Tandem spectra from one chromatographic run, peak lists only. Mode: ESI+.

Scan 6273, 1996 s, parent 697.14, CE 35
m/e = 260.21,330.12,345.08,353.16
Relative = 8,14,100,10

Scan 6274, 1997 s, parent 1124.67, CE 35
m/e = 994.66,995.76,1038.72,1065.70,1066.66,1105.68,1106.67
Relative = 6,7,5,69,100,17,28

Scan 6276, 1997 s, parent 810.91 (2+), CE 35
m/e = 666.11,679.81,680.48,722.41,723.18,727.73,736.37,737.02,788.13,793.33,794.20,994.45,1065.56,1066.64,1164.55,1165.57,1221.63,1222.60
Relative = 21,44,40,15,11,8,100,82,37,11,7,7,13,8,30,17,13,8

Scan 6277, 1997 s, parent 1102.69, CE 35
m/e = 339.35,485.39,486.42,504.31,607.32,608.40,647.26,648.22,665.32,666.31,891.32,892.45,893.44,971.49,1043.54,1044.54,1083.79,1084.63
Relative = 6,25,18,5,10,7,34,27,100,86,8,16,7,11,12,18,21,41

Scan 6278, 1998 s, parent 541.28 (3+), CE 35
m/e = 491.57,509.81,680.25,736.83
Relative = 10,11,7,100

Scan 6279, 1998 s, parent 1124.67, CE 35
m/e = 994.57,995.62,1065.69,1066.64,1105.67,1106.65
Relative = 8,7,100,93,23,23

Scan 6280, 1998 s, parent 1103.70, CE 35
m/e = 485.33,486.41,607.24,608.40,647.27,648.20,649.36,665.27,666.29,667.34,835.32,892.47,893.62,894.54,972.62,990.46,1045.47,1085.66
Relative = 12,27,10,20,14,47,31,58,95,100,10,10,16,9,11,10,48,82

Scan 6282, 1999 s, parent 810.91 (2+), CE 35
m/e = 665.92,666.56,680.12,681.02,722.34,723.18,736.60,737.43,787.88,788.68,793.29,794.06,801.68,994.51,1065.46,1164.60,1165.70,1221.59
Relative = 6,8,52,7,8,6,100,14,9,15,7,6,5,5,8,18,10,6

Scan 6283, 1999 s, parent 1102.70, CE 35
m/e = 339.08,485.30,486.26,536.32,607.40,647.37,648.38,665.26,666.37,891.36,892.38,970.39,971.56,988.44,1043.50,1044.57,1083.59,1084.66
Relative = 6,21,15,5,9,26,16,100,51,4,10,5,6,5,13,13,21,29

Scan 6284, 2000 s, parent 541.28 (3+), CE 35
m/e = 491.61,497.97,509.99,525.86,736.77,737.47
Relative = 13,4,10,7,100,12

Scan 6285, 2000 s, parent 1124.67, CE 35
m/e = 994.64,995.71,1038.66,1065.71,1066.64,1096.73,1105.72,1106.72
Relative = 6,6,4,72,100,5,17,28

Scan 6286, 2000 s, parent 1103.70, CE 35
m/e = 485.31,486.33,487.35,608.34,647.44,648.41,649.39,665.34,666.28,667.38,892.43,893.34,894.56,972.41,989.69,1044.45,1045.48,1085.69
Relative = 10,20,19,10,11,27,18,40,100,54,6,14,10,10,8,6,27,46

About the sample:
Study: Comparison of leaf metabolites among spinach varieties 2
Repository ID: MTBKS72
